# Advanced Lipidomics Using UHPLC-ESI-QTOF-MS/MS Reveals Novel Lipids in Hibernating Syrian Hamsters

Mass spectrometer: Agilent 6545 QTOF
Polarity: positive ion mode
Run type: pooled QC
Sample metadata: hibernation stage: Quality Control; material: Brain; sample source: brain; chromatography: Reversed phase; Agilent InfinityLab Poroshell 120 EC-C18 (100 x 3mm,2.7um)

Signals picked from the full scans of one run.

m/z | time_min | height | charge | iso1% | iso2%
1598.061 | 7.33 | 2.0e3 | 1 | 103 | 55
424.341 | 7.33 | 2.0e3 | - | - | -
1320.257 | 7.33 | 1.4e3 | 2 | 134 | -
780.551 | 7.33 | 1.4e3 | 1 | 52 | -
1620.043 | 7.33 | 1.2e3 | 1 | 81 | 47
714.509 | 7.33 | 9.5e2 | - | - | -
715.510 | 7.33 | 8.5e2 | - | - | -
785.580 | 7.35 | 2.3e3 | 1 | 47 | -
1309.266 | 7.35 | 1.7e3 | 2 | 148 | -
779.571 | 7.35 | 1.3e3 | - | - | -
1642.026 | 7.35 | 1.0e3 | 1 | 82 | 50
1090.438 | 7.35 | 9.8e2 | - | - | -
717.570 | 7.35 | 9.7e2 | - | - | -
834.569 | 7.37 | 4.3e3 | 1 | 49 | -
625.514 | 7.37 | 1.3e3 | 1 | 50 | -
1283.756 | 7.37 | 1.2e3 | - | - | -
694.562 | 7.37 | 1.1e3 | - | - | -
1331.248 | 7.37 | 1.0e3 | 2 | 148 | -
1272.259 | 7.37 | 9.1e2 | 2 | 170 | -
673.541 | 7.37 | 8.6e2 | - | - | -
984.492 | 7.38 | 3.4e3 | 1 | 66 | 26
624.502 | 7.38 | 2.4e3 | - | - | -
820.582 | 7.38 | 2.3e3 | 1 | 76 | -
770.569 | 7.38 | 2.3e3 | - | - | -
828.475 | 7.38 | 2.2e3 | 1 | 49 | -
716.557 | 7.38 | 1.7e3 | - | - | -
752.523 | 7.38 | 1.1e3 | - | - | -
818.598 | 7.38 | 1.1e3 | - | - | -
659.519 | 7.38 | 9.1e2 | - | - | -
341.304 | 7.38 | 8.6e2 | - | - | -
676.550 | 7.38 | 8.4e2 | - | - | -
753.553 | 7.40 | 2.1e3 | - | - | -
747.599 | 7.40 | 1.3e3 | - | - | -
965.485 | 7.40 | 8.2e2 | - | - | -
682.557 | 7.41 | 4.1e3 | 1 | 52 | 19
735.584 | 7.41 | 2.3e3 | 1 | 48 | -
1642.103 | 7.41 | 1.9e3 | 1 | 105 | 67
1294.274 | 7.41 | 1.1e3 | 2 | 132 | -
665.444 | 7.41 | 9.1e2 | - | - | -
944.480 | 7.41 | 8.6e2 | - | - | -
196.181 | 7.41 | 8.5e2 | - | - | -
910.477 | 7.41 | 8.3e2 | - | - | -
940.653 | 7.43 | 3.6e3 | 1 | 60 | 22
1283.281 | 7.43 | 1.0e3 | 2 | 137 | -
1305.265 | 7.43 | 9.6e2 | 2 | 118 | -
738.524 | 7.43 | 9.4e2 | - | - | -
854.530 | 7.43 | 8.0e2 | 2 | 95 | -
558.485 | 7.45 | 6.4e3 | 1 | 33 | 9
865.524 | 7.45 | 2.4e3 | 1 | 60 | -
896.479 | 7.45 | 1.1e3 | 1 | 52 | -
1016.496 | 7.45 | 1.1e3 | 1 | 51 | -
885.544 | 7.45 | 1.1e3 | - | - | -
974.509 | 7.45 | 1.0e3 | 1 | 65 | -
913.528 | 7.46 | 2.8e3 | 1 | 56 | 19
936.550 | 7.46 | 2.7e3 | 1 | 61 | -
886.513 | 7.46 | 1.6e3 | 1 | 54 | -
540.304 | 7.46 | 1.5e3 | - | - | -
868.543 | 7.46 | 1.4e3 | 1 | 56 | -
1000.475 | 7.46 | 1.0e3 | 1 | 60 | -
935.553 | 7.46 | 7.8e2 | - | - | -
600.324 | 7.46 | 7.7e2 | - | - | -
603.535 | 7.48 | 7.3e3 | 1 | 42 | 12
797.530 | 7.48 | 2.2e3 | 1 | 52 | -
241.004 | 7.48 | 9.0e2 | - | - | -
772.523 | 7.50 | 3.0e3 | 1 | 52 | 25
920.613 | 7.50 | 1.1e3 | - | - | -
1596.892 | 7.50 | 9.1e2 | 1 | 76 | -
775.547 | 7.50 | 8.6e2 | - | - | -
668.572 | 7.51 | 9.6e2 | - | - | -
178.124 | 7.51 | 8.6e2 | - | - | -
819.512 | 7.51 | 8.1e2 | - | - | -
669.576 | 7.51 | 8.0e2 | - | - | -
1538.114 | 7.53 | 4.2e3 | 1 | 95 | 51
585.482 | 7.53 | 1.2e3 | - | - | -
1257.781 | 7.53 | 9.4e2 | - | - | -
1625.077 | 7.53 | 8.6e2 | - | - | -
627.534 | 7.55 | 8.0e3 | 1 | 45 | 11
857.600 | 7.55 | 5.2e3 | - | - | -
1235.843 | 7.55 | 4.0e3 | 1 | 83 | 33
850.606 | 7.55 | 3.6e3 | 1 | 51 | -
816.573 | 7.55 | 2.2e3 | 1 | 67 | -
1194.815 | 7.55 | 2.0e3 | 1 | 87 | 44
787.643 | 7.55 | 1.9e3 | - | - | -
746.512 | 7.55 | 1.7e3 | 1 | 50 | -
542.514 | 7.55 | 1.7e3 | - | - | -
822.533 | 7.55 | 1.6e3 | - | - | -
843.512 | 7.55 | 1.2e3 | - | - | -
942.482 | 7.55 | 1.2e3 | - | - | -
1461.137 | 7.55 | 8.5e2 | 1 | 89 | -
1464.098 | 7.56 | 5.2e3 | 1 | 89 | 42
839.514 | 7.56 | 3.0e3 | - | - | -
799.547 | 7.56 | 2.2e3 | 1 | 65 | -
936.492 | 7.56 | 1.3e3 | 1 | 59 | -
900.494 | 7.56 | 9.8e2 | - | - | -
643.529 | 7.56 | 9.3e2 | - | - | -
1568.089 | 7.56 | 9.2e2 | 1 | 93 | -
341.302 | 7.56 | 7.7e2 | - | - | -
770.509 | 7.58 | 8.0e3 | 1 | 47 | -
832.508 | 7.58 | 7.4e3 | 1 | 59 | -
854.490 | 7.58 | 3.7e3 | 1 | 50 | -
719.592 | 7.58 | 3.7e3 | 1 | 52 | 20
846.597 | 7.58 | 2.5e3 | 1 | 49 | 29
658.510 | 7.58 | 1.3e3 | - | - | -
683.523 | 7.58 | 1.0e3 | - | - | -
779.569 | 7.61 | 7.7e3 | 1 | 48 | 16
845.621 | 7.61 | 1.9e3 | - | - | -
936.568 | 7.61 | 1.0e3 | - | - | -
962.564 | 7.61 | 9.1e2 | - | - | -
738.542 | 7.61 | 8.5e2 | - | - | -
196.181 | 7.61 | 8.4e2 | - | - | -
805.053 | 7.63 | 9.1e2 | - | - | -
862.537 | 7.65 | 8.4e3 | 1 | 52 | 15
870.540 | 7.65 | 3.6e3 | 1 | 46 | 23
884.529 | 7.65 | 1.5e3 | 1 | 62 | -
1644.019 | 7.65 | 1.4e3 | 1 | 94 | 50
737.585 | 7.65 | 1.2e3 | - | - | -
1604.065 | 7.65 | 1.2e3 | 1 | 105 | -
939.543 | 7.65 | 1.1e3 | 1 | 60 | -
1237.249 | 7.65 | 9.0e2 | 2 | 105 | -
1667.005 | 7.65 | 8.4e2 | 1 | 62 | -
988.494 | 7.65 | 7.8e2 | - | - | -
802.478 | 7.66 | 6.0e3 | 1 | 54 | -
1496.067 | 7.66 | 5.6e3 | 1 | 90 | 45
898.606 | 7.66 | 4.4e3 | 1 | 53 | 18
1550.018 | 7.66 | 4.4e3 | 1 | 101 | -
1518.049 | 7.66 | 2.7e3 | 1 | 87 | 38
1596.096 | 7.66 | 2.6e3 | 1 | 108 | 54
1600.056 | 7.66 | 2.2e3 | 1 | 97 | 52
1622.037 | 7.66 | 1.5e3 | 1 | 88 | -
996.433 | 7.66 | 1.5e3 | - | - | -
1540.030 | 7.66 | 1.3e3 | 1 | 105 | 66
1618.082 | 7.66 | 1.2e3 | 1 | 80 | 59
623.503 | 7.66 | 1.1e3 | - | - | -
1202.244 | 7.66 | 8.7e2 | - | - | -
1618.005 | 7.66 | 8.6e2 | 1 | 108 | -
1248.742 | 7.66 | 8.4e2 | 2 | 93 | -
852.618 | 7.66 | 8.3e2 | - | - | -
868.617 | 7.68 | 4.8e3 | 1 | 57 | 23
1571.999 | 7.68 | 2.9e3 | 1 | 100 | -
1593.983 | 7.68 | 2.5e3 | 1 | 108 | -
850.476 | 7.68 | 1.8e3 | 1 | 48 | -
848.479 | 7.68 | 1.6e3 | 1 | 43 | -
906.479 | 7.68 | 1.0e3 | 1 | 62 | -
824.460 | 7.68 | 8.4e2 | - | - | -
893.465 | 7.70 | 1.1e3 | - | - | -
916.483 | 7.70 | 1.0e3 | - | - | -
876.624 | 7.70 | 8.0e2 | - | - | -
1568.065 | 7.73 | 2.0e3 | 1 | 101 | 62
1614.142 | 7.73 | 1.3e3 | 1 | 110 | -
807.022 | 7.73 | 9.0e2 | - | - | -
858.600 | 7.75 | 9.1e3 | 1 | 49 | 19
785.642 | 7.75 | 8.5e3 | - | - | -
1546.082 | 7.75 | 6.5e3 | 1 | 96 | 50
916.653 | 7.75 | 2.9e3 | 1 | 56 | -
856.506 | 7.75 | 2.5e3 | 1 | 56 | -
754.618 | 7.75 | 2.4e3 | 1 | 52 | 23
1590.048 | 7.75 | 1.8e3 | 1 | 96 | 55
728.591 | 7.75 | 1.4e3 | - | - | -
880.581 | 7.75 | 9.5e2 | - | - | -
896.549 | 7.75 | 8.5e2 | - | - | -
713.494 | 7.75 | 8.4e2 | - | - | -
924.506 | 7.75 | 7.9e2 | - | - | -
726.588 | 7.76 | 7.9e3 | - | - | -
1540.129 | 7.76 | 2.9e3 | 1 | 85 | 56
772.629 | 7.76 | 2.8e3 | 1 | 59 | -
708.576 | 7.76 | 1.5e3 | 1 | 61 | -
899.647 | 7.76 | 1.1e3 | 1 | 52 | -
795.616 | 7.76 | 9.9e2 | - | - | -
1530.129 | 7.76 | 8.7e2 | 1 | 111 | -
1514.114 | 7.78 | 9.0e3 | 1 | 95 | 42
889.529 | 7.78 | 4.6e3 | 1 | 55 | 21
779.544 | 7.78 | 3.1e3 | 2 | 80 | -
1586.110 | 7.78 | 2.9e3 | 1 | 94 | 53
844.543 | 7.78 | 1.6e3 | 1 | 66 | -
1536.096 | 7.78 | 1.3e3 | 1 | 89 | 60
950.509 | 7.78 | 1.3e3 | 1 | 56 | -
870.596 | 7.78 | 1.2e3 | - | - | -
551.503 | 7.78 | 9.4e2 | - | - | -
781.049 | 7.78 | 8.0e2 | - | - | -
898.525 | 7.78 | 7.8e2 | - | - | -
968.555 | 7.78 | 7.7e2 | - | - | -
886.554 | 7.80 | 8.1e3 | 1 | 49 | -
912.549 | 7.80 | 4.7e3 | 1 | 41 | 14
835.526 | 7.80 | 3.9e3 | - | - | -
540.303 | 7.80 | 3.1e3 | 1 | 33 | -
712.489 | 7.80 | 2.0e3 | - | - | -
680.522 | 7.80 | 1.2e3 | - | - | -
600.324 | 7.80 | 1.1e3 | - | - | -
856.653 | 7.80 | 1.1e3 | 1 | 55 | -
992.498 | 7.80 | 1.1e3 | 1 | 72 | -
793.054 | 7.80 | 8.9e2 | - | - | -
748.528 | 7.81 | 6.7e3 | 1 | 47 | 16
721.550 | 7.81 | 4.6e3 | 1 | 40 | 13
820.629 | 7.81 | 3.0e3 | 1 | 58 | -
911.552 | 7.81 | 1.3e3 | - | - | -
1594.085 | 7.81 | 1.1e3 | 1 | 91 | -
798.645 | 7.83 | 5.1e3 | 1 | 52 | 18
780.634 | 7.83 | 4.3e3 | 1 | 55 | -
1572.098 | 7.83 | 3.4e3 | 1 | 92 | 65
620.572 | 7.83 | 2.8e3 | 1 | 47 | -
